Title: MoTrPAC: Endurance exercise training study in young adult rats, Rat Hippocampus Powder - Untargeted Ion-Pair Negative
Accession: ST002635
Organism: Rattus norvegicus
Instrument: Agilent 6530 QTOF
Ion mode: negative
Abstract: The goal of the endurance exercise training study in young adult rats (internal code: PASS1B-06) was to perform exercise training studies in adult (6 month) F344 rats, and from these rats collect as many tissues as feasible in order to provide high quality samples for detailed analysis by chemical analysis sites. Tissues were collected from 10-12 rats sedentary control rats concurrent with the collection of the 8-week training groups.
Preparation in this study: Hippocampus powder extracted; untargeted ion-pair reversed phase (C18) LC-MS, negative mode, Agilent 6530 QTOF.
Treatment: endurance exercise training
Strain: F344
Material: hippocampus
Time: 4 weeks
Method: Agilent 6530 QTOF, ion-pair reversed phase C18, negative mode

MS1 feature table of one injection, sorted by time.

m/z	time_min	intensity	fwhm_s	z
819.027	6.72	4.3e3	7	1
918.993	6.72	4.1e3	8	-
1185.034	6.72	3.9e3	6	1
1001.001	6.72	2.4e3	6	-
1110.995	6.72	2.3e3	7	1
1179.018	6.72	2.1e3	7	1
440.991	6.72	2.0e3	8	-
1051.948	6.72	1.9e3	15	-
595.023	6.72	1.7e3	8	-
742.967	6.72	1.6e3	7	-
985.023	6.72	1.5e3	8	-
1136.927	6.72	1.5e3	6	-
666.057	6.72	1.4e3	7	-
994.983	6.72	1.4e3	6	-
885.064	6.72	1.4e3	6	-
936.964	6.72	1.3e3	5	-
488.971	6.72	1.2e3	6	-
634.992	6.74	4.6e3	8	-
1091.004	6.74	4.5e3	6	1
897.009	6.74	4.1e3	6	1
724.997	6.74	4.0e3	6	1
78.960	6.74	3.9e3	10	-
1112.988	6.74	3.6e3	7	-
1016.968	6.74	3.4e3	7	1
1075.038	6.74	3.3e3	6	-
1194.997	6.74	2.5e3	6	-
844.956	6.74	2.2e3	8	-
1069.021	6.74	1.7e3	7	-
678.957	6.74	1.4e3	7	-
470.902	6.74	1.2e3	4	-
570.282	6.74	1.1e3	8	-
942.932	6.74	1.1e3	7	-
478.944	6.74	1.1e3	7	-
534.187	6.74	1.1e3	7	-
398.942	6.74	1.0e3	7	-
1022.984	6.76	4.6e3	8	-
925.007	6.76	4.6e3	8	1
752.994	6.76	2.5e3	8	1
822.972	6.76	2.2e3	6	-
1134.970	6.76	2.0e3	7	-
1119.001	6.76	2.0e3	6	-
650.959	6.76	2.0e3	8	-
574.967	6.76	1.8e3	7	-
948.951	6.76	1.7e3	8	-
866.937	6.76	1.6e3	10	-
946.988	6.76	1.5e3	8	-
300.049	6.76	1.5e3	8	-
1140.987	6.76	1.5e3	4	-
768.962	6.76	1.4e3	7	-
982.021	6.76	1.4e3	23	-
1188.974	6.76	1.3e3	7	-
59.015	6.76	1.2e3	19	-
1196.989	6.76	1.1e3	7	-
872.953	6.76	1.0e3	8	-
656.975	6.77	3.7e3	9	-
850.971	6.77	3.3e3	9	-
1038.948	6.77	3.2e3	8	-
386.985	6.77	2.8e3	7	-
746.978	6.77	2.7e3	9	-
484.958	6.77	2.4e3	7	-
940.975	6.77	2.4e3	8	-
672.942	6.77	1.8e3	7	-
341.005	6.77	1.5e3	7	-
580.985	6.77	1.4e3	7	-
268.985	6.77	1.4e3	8	-
1120.971	6.77	1.1e3	6	-
764.946	6.77	1.1e3	6	-
776.934	6.77	1.1e3	8	-
1036.961	6.77	1.0e3	9	-
640.997	6.77	1.0e3	7	-
1044.965	6.79	2.1e3	8	-
1060.932	6.79	1.5e3	6	-
389.097	6.81	3.6e3	5	-
829.991	6.81	1.4e3	8	-
393.074	6.81	1.2e3	6	-
1023.131	6.82	4.4e3	3	1
1173.163	6.82	4.4e3	4	1
760.101	6.82	3.6e3	4	-
792.042	6.82	3.6e3	4	-
1039.100	6.82	3.5e3	4	-
688.053	6.82	2.9e3	4	-
770.060	6.82	2.7e3	4	-
1196.150	6.82	2.7e3	3	-
588.090	6.82	2.0e3	4	-
679.107	6.82	1.5e3	7	-
943.079	6.82	1.4e3	5	-
905.132	6.84	4.1e3	8	1
1158.203	6.84	3.5e3	4	-
1130.204	6.84	3.4e3	7	1
841.093	6.84	3.3e3	8	1
749.088	6.84	3.2e3	13	-
1099.126	6.84	2.9e3	5	1
1172.158	6.84	2.2e3	5	-
1084.167	6.84	2.0e3	4	-
863.075	6.84	1.9e3	4	-
997.135	6.84	1.7e3	5	-
407.005	6.84	1.6e3	13	-
580.123	6.84	1.6e3	6	-
929.111	6.84	1.5e3	7	-
1194.142	6.84	1.3e3	13	-
1079.152	6.84	1.0e3	14	-
1062.184	6.86	4.5e3	13	1
1114.237	6.86	3.9e3	9	1
986.188	6.86	3.2e3	12	-
1170.161	6.86	2.9e3	8	-
143.047	6.86	2.7e3	8	-
128.036	6.86	2.6e3	12	-
1181.773	6.86	2.5e3	3	2
1103.247	6.86	1.9e3	5	2
691.062	6.86	1.9e3	10	-
1114.735	6.86	1.8e3	5	2
1092.254	6.86	1.8e3	8	2
741.040	6.86	1.7e3	9	-
1190.243	6.86	1.6e3	9	2
739.039	6.86	1.4e3	12	-
508.101	6.86	1.4e3	12	-
228.099	6.86	1.3e3	11	-
1148.179	6.86	1.3e3	10	-
988.190	6.86	1.3e3	5	-
1170.783	6.87	4.1e3	6	2
920.244	6.87	2.6e3	7	-
254.079	6.87	2.3e3	7	-
1133.763	6.87	2.3e3	8	2
325.991	6.87	2.1e3	14	-
666.076	6.87	1.9e3	10	1
1189.760	6.87	1.6e3	7	1
1038.199	6.87	1.4e3	11	-
129.020	6.87	1.2e3	7	-
738.042	6.87	1.2e3	7	-
1183.265	6.87	1.1e3	4	2
1073.785	6.89	4.4e3	6	2
476.076	6.89	4.0e3	15	-
1084.773	6.89	2.9e3	7	2
1122.771	6.89	2.9e3	6	2
1018.222	6.89	1.4e3	9	-
1095.765	6.89	1.4e3	6	2
1179.767	6.89	1.3e3	4	-
520.095	6.89	1.2e3	7	-
160.007	6.89	1.1e3	9	-
260.090	6.89	9.9e2	4	-
998.145	6.91	4.6e3	12	-
498.104	6.91	3.8e3	8	-
1040.201	6.91	3.2e3	9	1
191.020	6.91	2.6e3	9	-
475.099	6.91	2.0e3	4	-
1151.757	6.91	1.9e3	6	-
324.087	6.91	1.6e3	13	-
740.034	6.91	1.5e3	12	-
197.057	6.91	1.5e3	5	-
1145.254	6.91	1.2e3	6	2
767.059	6.91	1.2e3	9	-
361.997	6.91	1.2e3	12	-
1130.785	6.91	1.1e3	4	-
1132.195	6.91	1.0e3	9	1
831.120	6.91	1.0e3	8	-
1037.200	6.92	3.3e3	11	-
1000.142	6.92	2.7e3	13	-
1140.773	6.92	2.0e3	5	2
288.067	6.92	1.9e3	12	-
936.196	6.92	1.9e3	9	-
1064.184	6.92	1.6e3	9	-
659.124	6.92	1.5e3	14	-
987.192	6.92	1.3e3	12	-
621.149	6.92	1.3e3	11	-
1096.122	6.92	1.2e3	14	-
552.043	6.94	4.7e3	8	-
941.129	6.94	4.2e3	9	1
1070.181	6.94	2.9e3	7	-
612.064	6.94	2.7e3	10	-
1092.168	6.94	2.7e3	9	1
1132.118	6.94	2.1e3	9	-
300.050	6.94	1.8e3	10	-
1054.218	6.94	1.6e3	7	-
805.141	6.94	1.3e3	11	-
731.114	6.94	1.1e3	12	-
1039.194	6.94	1.0e3	7	-
1142.268	6.94	1.0e3	4	2
1031.989	6.96	4.1e3	10	-
448.111	6.96	2.1e3	8	-
473.989	6.96	2.0e3	8	-
935.111	6.96	1.8e3	7	-
695.090	6.96	1.6e3	10	-
628.030	6.96	1.5e3	10	-
667.128	6.96	1.4e3	12	-
861.075	6.96	1.4e3	15	-
1020.123	6.96	1.0e3	10	-
446.097	6.97	3.8e3	9	-
1015.087	6.97	3.1e3	8	-
999.146	6.97	2.1e3	13	-
1188.192	6.97	2.1e3	7	-
957.095	6.97	2.0e3	8	-
875.089	6.97	1.9e3	8	-
680.001	6.97	1.8e3	7	-
634.046	6.97	1.7e3	11	-
1059.175	6.97	1.7e3	13	-
937.028	6.97	1.3e3	9	-
316.098	6.97	1.2e3	11	-
475.986	6.97	1.1e3	7	-
993.109	6.97	1.1e3	5	-
557.302	6.97	1.0e3	8	-
282.998	6.97	1.0e3	10	-
568.010	6.99	3.4e3	10	1
456.018	6.99	3.4e3	9	-
1098.180	6.99	3.3e3	8	1
730.112	6.99	3.1e3	15	-
785.082	6.99	3.0e3	9	1
538.026	6.99	2.8e3	11	-
672.001	6.99	2.5e3	10	-
979.085	6.99	2.1e3	9	-
1037.070	6.99	1.9e3	7	-
1114.149	6.99	1.8e3	8	1
629.116	6.99	1.7e3	13	-
746.041	6.99	1.7e3	8	-
1075.111	6.99	1.7e3	7	-
919.057	6.99	1.7e3	8	-
1120.159	6.99	1.4e3	7	-
1084.163	6.99	1.3e3	6	-
807.060	6.99	1.3e3	8	-
1197.163	6.99	1.2e3	5	-
553.992	6.99	1.2e3	11	-
937.199	6.99	1.2e3	4	-
356.953	6.99	1.2e3	8	-
693.057	6.99	1.1e3	9	-
783.993	6.99	1.1e3	5	-
1127.085	6.99	1.1e3	12	-
750.088	6.99	1.1e3	4	-
719.955	6.99	1.1e3	7	-
1136.116	6.99	1.0e3	4	-
665.984	6.99	9.7e2	8	-
686.020	7.01	4.7e3	9	1
897.074	7.01	4.1e3	9	1
903.092	7.01	3.7e3	8	1
755.102	7.01	3.4e3	15	1
865.161	7.01	3.1e3	6	1
329.061	7.01	2.6e3	15	-
791.098	7.01	2.0e3	8	1
753.179	7.01	1.9e3	8	-
819.997	7.01	1.9e3	9	-
560.009	7.01	1.9e3	10	-
1031.049	7.01	1.8e3	9	-
889.077	7.01	1.7e3	7	-
883.071	7.01	1.7e3	7	-
701.985	7.01	1.7e3	8	-
813.975	7.01	1.7e3	7	-
803.055	7.01	1.6e3	8	-
963.109	7.01	1.5e3	10	-
1143.036	7.01	1.4e3	6	-
607.965	7.01	1.3e3	9	-
1129.024	7.01	1.3e3	5	-
378.934	7.01	1.3e3	8	-
1091.074	7.01	1.2e3	5	-
995.051	7.01	1.2e3	8	-
752.094	7.01	1.2e3	7	-
304.982	7.01	1.2e3	9	-
229.012	7.02	4.4e3	15	-
110.986	7.02	3.3e3	7	-
589.993	7.02	2.5e3	9	-
1001.069	7.02	2.3e3	8	-
887.141	7.02	2.1e3	6	1
1113.066	7.02	1.6e3	8	-
416.973	7.02	1.4e3	11	-
498.058	7.02	1.4e3	11	-
804.046	7.02	1.4e3	7	-
1149.069	7.02	1.4e3	8	-
486.047	7.02	1.3e3	10	-
350.108	7.02	1.3e3	7	-
853.077	7.02	1.2e3	14	-
1133.115	7.02	1.2e3	12	-
350.041	7.02	1.2e3	10	-
953.976	7.02	1.2e3	6	-
957.972	7.02	1.1e3	47	-
1099.054	7.02	1.1e3	5	-
1189.047	7.02	1.0e3	6	-
596.011	7.04	2.2e3	8	-
178.885	7.04	1.7e3	20	-
938.020	7.04	1.6e3	5	1
341.004	7.04	1.6e3	10	-
805.981	7.04	1.4e3	12	-
1065.978	7.04	1.4e3	6	-
799.961	7.04	1.4e3	6	-
611.144	7.04	1.4e3	17	-
723.966	7.04	1.4e3	6	-
933.938	7.04	1.2e3	7	-
1053.027	7.04	1.1e3	7	-
693.985	7.04	1.1e3	9	-
924.007	7.04	1.0e3	4	-
1023.049	7.04	1.0e3	5	-
880.015	7.04	9.8e2	8	-
222.978	7.04	9.6e2	10	-
572.095	7.06	2.4e3	6	-
210.911	7.06	2.3e3	15	-
1037.933	7.06	1.4e3	11	-
362.988	7.06	1.4e3	10	-
984.000	7.06	1.1e3	7	-
496.963	7.07	1.6e3	7	-
243.028	7.07	1.5e3	9	-
512.913	7.07	1.2e3	7	-
580.063	7.07	1.2e3	5	-
96.970	7.09	2.1e3	20	-
474.980	7.09	1.2e3	6	-
982.021	7.11	1.7e3	27	-
372.960	7.11	9.8e2	10	-
369.086	7.12	1.1e3	5	-
347.103	7.14	3.2e3	6	-
928.118	7.14	2.2e3	4	-
991.168	7.14	2.1e3	4	1
672.261	7.14	1.7e3	7	1
916.036	7.14	1.3e3	12	-
473.045	7.14	1.1e3	6	-
577.122	7.14	9.8e2	5	-
1010.212	7.16	4.2e3	6	1
914.101	7.16	2.7e3	7	-
328.937	7.16	2.4e3	16	-
894.052	7.16	2.4e3	11	1
930.055	7.16	1.8e3	6	-
459.031	7.16	1.4e3	11	-
798.077	7.16	1.4e3	10	-
908.071	7.16	1.3e3	6	-
721.059	7.16	1.3e3	15	-
812.044	7.16	1.3e3	8	-
963.156	7.17	4.3e3	9	1
818.060	7.17	2.0e3	10	-
652.046	7.17	1.8e3	8	-
856.097	7.17	1.7e3	12	-
1086.137	7.17	1.4e3	15	-
1147.196	7.17	1.1e3	6	2
401.025	7.17	1.0e3	11	-
468.130	7.19	4.1e3	9	-
601.078	7.19	3.3e3	9	-
1012.631	7.19	3.2e3	8	2
612.070	7.19	2.8e3	8	-
1131.234	7.19	1.3e3	7	-
178.018	7.19	1.2e3	9	-
1072.132	7.19	1.0e3	7	-
1065.629	7.19	9.8e2	7	-
698.079	7.21	4.5e3	10	1
576.031	7.21	3.7e3	10	1
408.011	7.21	1.5e3	8	-
603.050	7.21	1.3e3	12	-
1023.621	7.21	1.1e3	9	-
951.608	7.21	1.1e3	7	-
982.151	7.22	3.4e3	9	1
954.613	7.22	2.1e3	8	2
1064.626	7.22	1.8e3	9	2
1075.611	7.22	1.4e3	7	-
809.154	7.22	1.2e3	9	-
655.996	7.22	1.2e3	10	-
902.093	7.22	1.1e3	7	-
1131.611	7.22	1.1e3	6	-
962.599	7.22	9.6e2	7	-
1015.637	7.24	3.2e3	8	2
763.037	7.24	2.6e3	11	-
820.089	7.24	2.1e3	11	1
722.059	7.24	1.8e3	12	-
880.033	7.24	1.2e3	16	-
319.044	7.24	1.0e3	7	-
196.028	7.24	9.9e2	7	-
638.025	7.26	3.6e3	12	1
952.138	7.26	2.3e3	7	1
802.028	7.26	1.7e3	7	-
826.106	7.26	1.5e3	8	-
721.048	7.26	1.2e3	8	-
146.046	7.26	1.1e3	16	-
726.042	7.27	2.4e3	10	-
730.088	7.27	1.3e3	11	-
766.086	7.27	1.3e3	12	-
1025.107	7.27	1.0e3	5	-
747.080	7.29	4.3e3	13	1
1105.109	7.29	2.2e3	9	1
508.109	7.29	1.6e3	6	1
824.128	7.29	1.1e3	5	-
863.104	7.29	1.1e3	5	-
259.023	7.30	4.0e3	9	-
61.989	7.30	3.9e3	11	-
1023.102	7.30	2.5e3	7	-
1127.094	7.30	2.0e3	8	1
566.105	7.30	1.8e3	9	-
358.947	7.30	1.8e3	9	-
420.018	7.30	1.3e3	10	-
960.080	7.30	1.3e3	8	-
1141.102	7.30	1.1e3	9	-
421.970	7.30	1.1e3	14	-
629.129	7.30	1.0e3	9	-
519.052	7.32	3.3e3	7	-
404.047	7.32	2.4e3	9	-
1029.115	7.32	2.2e3	9	1
966.093	7.32	1.9e3	9	-
1064.070	7.32	1.6e3	10	-
1024.118	7.32	1.4e3	14	-
1042.085	7.32	1.1e3	6	-
1092.111	7.32	1.0e3	7	-
1111.122	7.32	9.9e2	5	-
456.019	7.32	9.6e2	6	-
407.022	7.34	1.5e3	7	-
276.941	7.34	9.6e2	9	-
604.056	7.35	3.0e3	10	-
426.030	7.35	1.7e3	12	-
667.076	7.35	1.4e3	9	1
927.105	7.35	1.2e3	6	-
173.009	7.35	1.1e3	14	-
